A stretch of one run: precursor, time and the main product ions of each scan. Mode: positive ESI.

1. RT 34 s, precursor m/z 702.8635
mz,INTENSITY
90.9772,43
158.9641,52
226.9516,100
362.9264,17
430.9140,4

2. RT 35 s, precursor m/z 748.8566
mz,INTENSITY
90.9772,84
158.9642,60
204.9571,19
226.9516,100
272.9445,57
340.9321,12
362.9264,6
408.9197,19

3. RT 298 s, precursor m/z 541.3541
mz,INTENSITY
172.0281,22
190.0387,13
196.0280,13
200.0237,7
214.0388,100
232.0494,35
242.0338,41
260.0446,16
436.2735,18
482.2792,64

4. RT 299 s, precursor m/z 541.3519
mz,INTENSITY
172.0284,20
190.0388,11
196.0281,16
200.9526,8
214.0387,100
232.0495,30
242.0338,41
260.0442,15
436.2732,14
482.2794,64

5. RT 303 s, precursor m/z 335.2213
mz,INTENSITY
81.0341,30
93.0705,32
95.0496,31
105.0705,30
121.0651,100
149.0601,45
151.1117,53
175.1481,57
317.2101,41
335.2195,100

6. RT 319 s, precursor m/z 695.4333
mz,INTENSITY
225.0735,7
233.1158,4
291.1194,6
309.1308,31
311.2203,11
389.1938,23
407.2041,98
425.2152,9
695.4344,100

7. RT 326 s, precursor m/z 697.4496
mz,INTENSITY
95.0862,6
225.0741,8
264.2416,7
291.1209,8
309.1316,33
311.2214,9
391.2099,23
409.2199,98
427.2321,8
697.4502,100

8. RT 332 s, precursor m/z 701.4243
mz,INTENSITY
233.1148,7
291.1205,21
335.2213,8
389.1937,50
407.2044,24
463.4717,3
545.3431,6
603.3506,7
614.8314,3
701.4241,100

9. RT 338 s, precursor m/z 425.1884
mz,INTENSITY
90.9772,12
220.9352,10
288.9208,7
311.1957,76
357.2013,100

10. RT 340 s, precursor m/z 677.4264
mz,INTENSITY
207.0632,9
233.1145,19
291.1209,40
309.1322,9
311.2194,13
389.1933,100
407.2043,40
515.3190,63
521.3438,12
579.3492,13

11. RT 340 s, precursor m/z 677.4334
mz,INTENSITY
207.0638,10
233.1157,13
291.1207,30
311.2193,17
389.1932,86
391.2089,7
407.2040,42
515.3195,100
521.3469,7
579.3502,9

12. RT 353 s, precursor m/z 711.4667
mz,INTENSITY
239.0901,12
323.1464,38
423.2356,100
425.2532,6
441.2459,12
711.4653,78

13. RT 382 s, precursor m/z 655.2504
mz,INTENSITY
537.2241,100
561.2233,4
579.2346,6
581.2144,69
611.2678,8

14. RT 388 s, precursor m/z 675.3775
mz,INTENSITY
197.0486,13
213.0437,12
225.0428,26
239.0586,16
289.0747,100
307.0849,29
369.1393,16
387.1484,70
405.1582,19
657.3673,37

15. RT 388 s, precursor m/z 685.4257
mz,INTENSITY
273.1105,10
287.1941,4
288.1998,4
291.1211,4
317.2103,3
334.2061,6
335.2190,3
373.1992,15
391.2091,59
685.4281,100

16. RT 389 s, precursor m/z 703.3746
mz,INTENSITY
287.1965,13
295.0922,15
333.2010,8
362.0136,4
380.3167,5
393.1665,6
395.1809,6
449.9767,4
492.0206,5
703.3771,100

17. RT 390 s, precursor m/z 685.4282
mz,INTENSITY
209.0886,2
273.1098,8
288.1989,3
291.1207,5
317.2097,7
373.1992,13
391.2091,47
444.6758,2
585.3393,2
685.4283,100

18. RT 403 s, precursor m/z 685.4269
mz,INTENSITY
211.0708,11
213.0506,6
287.1957,41
315.1901,6
333.2012,46
371.1831,9
389.1941,28
397.1957,9
667.4141,14
685.4272,100

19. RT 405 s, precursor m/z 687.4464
mz,INTENSITY
191.0677,15
257.1149,8
275.1256,15
319.2252,6
337.2346,26
355.1884,37
373.1985,35
391.2083,6
669.4277,7
687.4431,100

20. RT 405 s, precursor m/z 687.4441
mz,INTENSITY
191.0673,21
257.1153,11
275.1270,14
319.2227,7
337.2359,21
355.1872,35
373.1983,30
391.2047,8
669.4300,12
687.4425,100

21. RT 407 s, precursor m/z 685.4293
mz,INTENSITY
178.9743,3
273.1099,9
319.2244,5
371.1842,12
373.1989,6
389.1931,45
391.2080,3
416.7654,3
440.0711,3
685.4290,100

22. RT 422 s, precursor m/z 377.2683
mz,INTENSITY
81.0705,38
121.1013,37
131.0857,41
145.1012,35
159.1170,40
187.1478,36
201.1637,51
267.2108,73
285.2213,100
377.2672,72

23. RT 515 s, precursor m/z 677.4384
mz,INTENSITY
90.9771,13
191.0681,79
200.9525,14
257.1158,25
275.1252,32
325.2132,34
357.2036,60
363.2506,9
375.2144,32
677.4344,100

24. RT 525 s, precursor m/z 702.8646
mz,INTENSITY
90.9772,38
158.9641,49
226.9516,100
294.9402,5
362.9269,17
430.9137,4

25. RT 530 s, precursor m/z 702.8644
mz,INTENSITY
90.9772,36
158.9643,49
226.9516,100
294.9407,4
362.9268,18
430.9151,5

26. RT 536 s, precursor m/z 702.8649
mz,INTENSITY
90.9772,38
158.9642,53
226.9516,100
362.9265,18
430.9164,5

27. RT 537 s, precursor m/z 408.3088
mz,INTENSITY
81.0192,80
94.0269,35
136.0736,14
150.0891,17
178.1207,16
192.1363,13
206.1516,16
221.1750,24
250.1778,100
266.1732,24

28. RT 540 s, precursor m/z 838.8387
mz,INTENSITY
90.9773,35
158.9643,45
226.9515,100
362.9262,20
430.9144,17

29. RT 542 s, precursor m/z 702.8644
mz,INTENSITY
90.9772,40
158.9642,52
226.9516,100
362.9255,15
430.9135,5

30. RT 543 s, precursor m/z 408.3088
mz,INTENSITY
81.0192,81
94.0269,35
108.0421,15
150.0891,15
164.1048,27
178.1205,15
192.1363,15
221.1746,33
250.1774,100
266.1731,32

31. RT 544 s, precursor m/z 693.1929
mz,INTENSITY
420.2310,12
421.2391,41
434.2455,8
435.2546,12
449.2704,19
479.2439,23
493.2599,72
507.2755,14
566.2888,54
693.1934,100

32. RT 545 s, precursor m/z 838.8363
mz,INTENSITY
90.9771,28
158.9642,39
226.9515,100
362.9253,22
430.9128,19

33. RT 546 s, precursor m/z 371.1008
mz,INTENSITY
91.0579,57
114.0736,4
268.9783,22
285.0096,100
299.0616,9
303.0202,4
355.0698,51

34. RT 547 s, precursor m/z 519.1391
mz,INTENSITY
91.0580,15
149.0450,27
167.0555,28
225.0427,7
281.0510,21
283.0306,11
299.0616,100
344.9765,23
359.0296,8
415.0366,9

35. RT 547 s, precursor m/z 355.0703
mz,INTENSITY
82.9459,13
90.9775,16
91.0579,86
93.0374,7
268.9783,33
285.0097,100
285.0390,7
303.0224,9
308.9012,20
355.0701,90

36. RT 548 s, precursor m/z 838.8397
mz,INTENSITY
90.9772,26
158.9640,45
226.9289,5
226.9515,100
362.9265,23
430.9140,15

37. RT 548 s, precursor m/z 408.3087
mz,INTENSITY
81.0192,100
94.0268,43
150.0889,18
164.1047,20
178.1197,17
192.1361,15
206.1517,20
221.1750,22
250.1777,85
266.1728,12

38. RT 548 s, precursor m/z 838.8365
mz,INTENSITY
90.9771,26
158.9641,49
226.9516,100
362.9262,22
430.9140,19

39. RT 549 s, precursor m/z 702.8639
mz,INTENSITY
90.9772,40
158.9642,51
226.9516,100
362.9268,19

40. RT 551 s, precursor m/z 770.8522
mz,INTENSITY
90.9772,32
158.9643,50
226.9517,100
294.9394,4
362.9262,15
430.9144,9

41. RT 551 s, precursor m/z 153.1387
mz,INTENSITY
79.9972,1
89.0026,10
98.0077,3
100.0146,1
101.0119,1
112.0184,3
117.9598,4
135.9705,2
140.9760,1
153.1387,100

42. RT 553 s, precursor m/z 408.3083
mz,INTENSITY
81.0192,93
94.0268,32
136.0737,15
150.0892,16
164.1051,16
178.1208,18
192.1363,17
206.1514,17
221.1751,25
250.1778,100

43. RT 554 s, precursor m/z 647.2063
mz,INTENSITY
421.2404,17
433.2390,5
449.2726,10
479.2444,9
493.2599,28
501.1499,5
507.2786,8
566.2881,27
574.1779,10
647.2062,100

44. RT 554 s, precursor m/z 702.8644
mz,INTENSITY
90.9772,39
158.9642,53
226.9516,100
294.9397,4
362.9271,19
430.9127,5

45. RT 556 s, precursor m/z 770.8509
mz,INTENSITY
90.9772,38
158.9642,49
226.9515,100
362.9267,22
430.9166,10

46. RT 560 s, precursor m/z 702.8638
mz,INTENSITY
90.9771,41
158.9641,51
226.9515,100
294.9383,5
362.9263,16
430.9138,6

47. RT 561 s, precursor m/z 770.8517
mz,INTENSITY
90.9772,40
158.9642,44
226.9516,100
362.9269,20
430.9155,5

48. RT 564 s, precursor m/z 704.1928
mz,INTENSITY
91.0579,37
223.0636,82
225.0430,51
226.9513,15
285.0098,48
299.0616,100
355.0695,94
359.0288,41
371.1021,15
429.0884,36

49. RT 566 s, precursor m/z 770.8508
mz,INTENSITY
90.9771,40
158.9641,48
226.9515,100
362.9260,17
430.9110,7

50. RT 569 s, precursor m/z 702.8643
mz,INTENSITY
90.9772,39
158.9642,49
226.9516,100
362.9262,16

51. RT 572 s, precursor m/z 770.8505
mz,INTENSITY
90.9772,40
158.9642,48
226.9516,100
362.9268,23
430.9146,9

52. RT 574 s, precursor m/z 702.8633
mz,INTENSITY
90.9772,39
158.9642,51
226.9516,100
294.9388,5
362.9262,17

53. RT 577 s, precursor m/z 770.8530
mz,INTENSITY
90.9771,37
158.9641,51
226.9516,100
362.9262,20
430.9113,10

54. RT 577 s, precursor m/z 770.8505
mz,INTENSITY
90.9772,37
158.9641,46
226.9515,100
294.9395,5
362.9267,20
430.9138,8

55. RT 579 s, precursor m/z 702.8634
mz,INTENSITY
90.9772,38
158.9642,53
226.9516,100
294.9391,4
362.9263,19
430.9143,4

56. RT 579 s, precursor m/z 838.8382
mz,INTENSITY
90.9772,26
158.9641,41
226.9516,100
294.9388,5
362.9259,23
430.9139,17

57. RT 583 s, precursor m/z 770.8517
mz,INTENSITY
90.9772,35
158.9642,49
226.9516,100
362.9269,19
430.9137,8

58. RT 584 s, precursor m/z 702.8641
mz,INTENSITY
90.9772,37
158.9641,52
226.9516,100
362.9263,18

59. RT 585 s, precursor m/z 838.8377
mz,INTENSITY
90.9772,29
158.9642,43
226.9515,100
362.9264,20
430.9135,15

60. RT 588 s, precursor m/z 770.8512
mz,INTENSITY
90.9772,34
158.9642,50
226.9516,100
362.9261,19
430.9143,9

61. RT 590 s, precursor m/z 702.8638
mz,INTENSITY
90.9772,37
158.9642,51
226.9517,100
294.9393,5
362.9265,17

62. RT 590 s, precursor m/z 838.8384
mz,INTENSITY
90.9772,30
158.9642,42
226.9516,100
362.9264,22
430.9137,18

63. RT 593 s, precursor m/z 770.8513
mz,INTENSITY
90.9772,34
158.9642,44
226.9516,100
362.9265,18
430.9132,7

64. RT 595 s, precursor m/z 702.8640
mz,INTENSITY
90.9772,38
158.9642,52
226.9516,100
294.9386,5
362.9264,18
430.9140,5

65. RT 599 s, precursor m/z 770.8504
mz,INTENSITY
90.9772,37
158.9642,54
226.9516,100
362.9267,22
430.9138,9

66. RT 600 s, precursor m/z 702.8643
mz,INTENSITY
90.9772,39
158.9642,50
226.9516,100
294.9385,4
362.9264,18

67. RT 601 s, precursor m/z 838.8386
mz,INTENSITY
90.9772,30
158.9642,43
226.9516,100
294.9387,5
362.9262,22
430.9149,16

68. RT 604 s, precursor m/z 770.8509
mz,INTENSITY
90.9772,37
158.9642,47
226.9516,100
362.9260,20
430.9144,8

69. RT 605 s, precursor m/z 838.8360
mz,INTENSITY
90.9772,28
158.9642,44
226.9516,100
294.9382,5
362.9265,22
430.9142,15

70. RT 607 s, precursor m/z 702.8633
mz,INTENSITY
90.9772,36
158.9642,50
226.9516,100
294.9392,4
362.9263,17

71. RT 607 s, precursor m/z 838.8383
mz,INTENSITY
90.9772,29
158.9642,44
226.9516,100
294.9382,4
362.9267,22
430.9141,17

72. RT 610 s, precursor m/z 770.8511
mz,INTENSITY
90.9772,39
158.9642,47
226.9516,100
362.9264,18
430.9145,9

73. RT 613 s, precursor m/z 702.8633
mz,INTENSITY
90.9772,38
158.9641,49
226.9515,100
294.9394,4
362.9262,17
430.9142,4

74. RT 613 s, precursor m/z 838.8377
mz,INTENSITY
90.9772,30
158.9641,42
226.9515,100
294.9394,4
362.9260,19
430.9142,19

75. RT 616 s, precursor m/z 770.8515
mz,INTENSITY
90.9772,37
158.9642,46
226.9516,100
362.9262,19
430.9142,9

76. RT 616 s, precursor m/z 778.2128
mz,INTENSITY
91.0580,32
223.0639,76
225.0429,52
281.0521,23
285.0096,54
299.0616,82
355.0702,100
359.0284,39
371.1010,16
429.0895,34

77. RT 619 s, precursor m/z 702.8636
mz,INTENSITY
90.9772,41
158.9642,50
226.9516,100
294.9389,4
362.9265,18

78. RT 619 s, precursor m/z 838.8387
mz,INTENSITY
90.9772,27
158.9642,43
226.9517,100
294.9387,5
362.9265,23
430.9145,16

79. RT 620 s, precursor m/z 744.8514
mz,INTENSITY
200.9524,100
226.9527,5
336.9271,30
404.9146,12

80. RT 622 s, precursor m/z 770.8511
mz,INTENSITY
90.9772,38
158.9641,51
226.9515,100
362.9260,18
430.9136,9

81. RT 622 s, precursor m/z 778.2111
mz,INTENSITY
91.0580,21
223.0638,46
225.0429,34
281.0511,12
285.0093,41
299.0616,52
355.0701,100
359.0279,24
371.1011,16
429.0902,18

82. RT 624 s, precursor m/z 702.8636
mz,INTENSITY
90.9772,38
158.9642,49
226.9515,100
294.9384,5
362.9262,17
430.9138,5

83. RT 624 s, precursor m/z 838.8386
mz,INTENSITY
90.9771,29
158.9641,43
226.9515,100
362.9262,21
430.9144,15

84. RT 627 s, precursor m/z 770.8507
mz,INTENSITY
90.9772,35
158.9642,47
226.9516,100
362.9263,19
430.9142,10

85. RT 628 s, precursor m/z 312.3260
mz,INTENSITY
88.0767,6
90.9773,13
102.0917,6
107.9671,15
158.9645,7
239.1490,5
312.3264,100

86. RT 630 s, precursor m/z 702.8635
mz,INTENSITY
90.9772,38
158.9642,51
226.9515,100
294.9390,4
362.9264,18

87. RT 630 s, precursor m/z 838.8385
mz,INTENSITY
90.9772,33
158.9642,43
226.9516,100
362.9262,25
430.9145,15

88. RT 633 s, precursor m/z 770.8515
mz,INTENSITY
90.9772,38
158.9642,44
226.9516,100
362.9260,17
430.9144,10

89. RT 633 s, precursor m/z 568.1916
mz,INTENSITY
90.9772,78
91.0580,20
158.9642,84
159.9684,23
226.9516,100
227.9555,52
237.0796,52
285.0108,29
299.0616,61
355.0704,38

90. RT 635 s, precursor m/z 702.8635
mz,INTENSITY
90.9772,39
158.9642,53
226.9516,100
362.9262,16
430.9138,4

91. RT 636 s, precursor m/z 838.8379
mz,INTENSITY
90.9772,33
158.9642,45
226.9516,100
294.9389,4
362.9266,24
430.9140,18

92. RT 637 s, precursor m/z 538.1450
mz,INTENSITY
129.9877,5
149.0455,7
167.0552,6
223.0637,66
225.0431,41
227.0228,10
281.0510,18
299.0619,100
357.9434,4
418.9999,4

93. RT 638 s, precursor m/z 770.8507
mz,INTENSITY
90.9772,35
158.9642,49
226.9516,100
362.9266,20
430.9139,9

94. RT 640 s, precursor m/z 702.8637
mz,INTENSITY
90.9772,40
158.9642,53
226.9516,100
362.9265,16
430.9143,4

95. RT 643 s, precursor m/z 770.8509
mz,INTENSITY
90.9772,39
158.9641,49
226.9515,100
362.9265,21
430.9133,10

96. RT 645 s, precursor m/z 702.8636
mz,INTENSITY
90.9772,39
158.9641,51
226.9516,100
362.9263,19

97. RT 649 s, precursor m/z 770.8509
mz,INTENSITY
90.9772,36
158.9642,51
226.9515,100
362.9261,20
430.9140,10

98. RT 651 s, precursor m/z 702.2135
mz,INTENSITY
91.0579,32
149.0450,17
223.0637,39
225.0430,29
285.0097,65
299.0617,59
355.0700,100
359.0284,61
371.1013,24
429.0890,31

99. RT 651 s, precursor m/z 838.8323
mz,INTENSITY
90.9772,31
158.9642,43
226.9515,100
294.9410,4
362.9264,24
430.9133,17

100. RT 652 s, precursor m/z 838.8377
mz,INTENSITY
90.9772,32
158.9642,44
226.9516,100
294.9395,4
362.9267,22
430.9138,15

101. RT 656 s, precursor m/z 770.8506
mz,INTENSITY
90.9772,38
158.9642,52
226.9516,100
362.9263,18
430.9145,11

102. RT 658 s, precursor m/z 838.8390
mz,INTENSITY
90.9772,29
158.9642,41
226.9515,100
294.9391,4
362.9261,21
430.9150,17

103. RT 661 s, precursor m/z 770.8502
mz,INTENSITY
90.9772,37
158.9641,50
226.9515,100
362.9259,21
430.9142,8

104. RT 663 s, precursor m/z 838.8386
mz,INTENSITY
90.9772,27
158.9641,39
226.9515,100
362.9271,18
430.9132,15

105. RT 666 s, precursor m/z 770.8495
mz,INTENSITY
90.9772,35
158.9642,45
226.9516,100
362.9258,15
430.9140,8

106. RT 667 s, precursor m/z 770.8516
mz,INTENSITY
90.9771,35
158.9641,43
226.9515,100
294.9397,5
362.9261,16
430.9138,9

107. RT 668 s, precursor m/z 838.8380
mz,INTENSITY
90.9772,32
158.9641,42
226.9516,100
362.9262,24
430.9140,16

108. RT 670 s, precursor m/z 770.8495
mz,INTENSITY
90.9772,35
158.9642,47
226.9516,100
294.9391,4
362.9261,19
430.9132,8

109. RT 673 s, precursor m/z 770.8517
mz,INTENSITY
90.9772,36
158.9641,47
226.9515,100
362.9260,18
430.9124,10

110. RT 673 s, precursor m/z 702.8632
mz,INTENSITY
90.9772,42
158.9642,53
226.9516,100
294.9384,4
362.9264,17
430.9148,4

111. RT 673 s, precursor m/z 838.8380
mz,INTENSITY
90.9772,34
158.9641,46
226.9516,100
294.9407,6
362.9259,20
430.9140,18

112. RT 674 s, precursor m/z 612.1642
mz,INTENSITY
91.0581,11
223.0638,37
225.0431,36
227.0222,7
281.0513,24
283.0309,7
285.0097,23
297.0823,12
299.0617,100
355.0700,55

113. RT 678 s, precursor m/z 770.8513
mz,INTENSITY
90.9772,35
158.9641,50
226.9515,100
362.9264,16
430.9144,8

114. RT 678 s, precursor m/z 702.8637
mz,INTENSITY
90.9772,36
158.9642,47
226.9516,100
362.9261,15

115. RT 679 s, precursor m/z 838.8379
mz,INTENSITY
90.9772,30
158.9642,47
226.9516,100
362.9266,22
430.9132,17

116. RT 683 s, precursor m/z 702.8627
mz,INTENSITY
90.9772,40
158.9642,47
226.9516,100
362.9264,16
430.9144,4

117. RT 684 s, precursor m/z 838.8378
mz,INTENSITY
90.9772,30
158.9642,46
226.9516,100
294.9405,4
362.9261,22
430.9137,16

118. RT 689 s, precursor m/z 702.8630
mz,INTENSITY
90.9772,37
158.9641,51
226.9515,100
294.9384,5
362.9261,18
430.9124,5

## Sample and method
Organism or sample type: Stachytarpheta cayennensis
Mass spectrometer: Q Exactive
Material: plant
Extract: methanol-water (4:1)
Latitude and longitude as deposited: 21.65 N, 158.07 W
Method: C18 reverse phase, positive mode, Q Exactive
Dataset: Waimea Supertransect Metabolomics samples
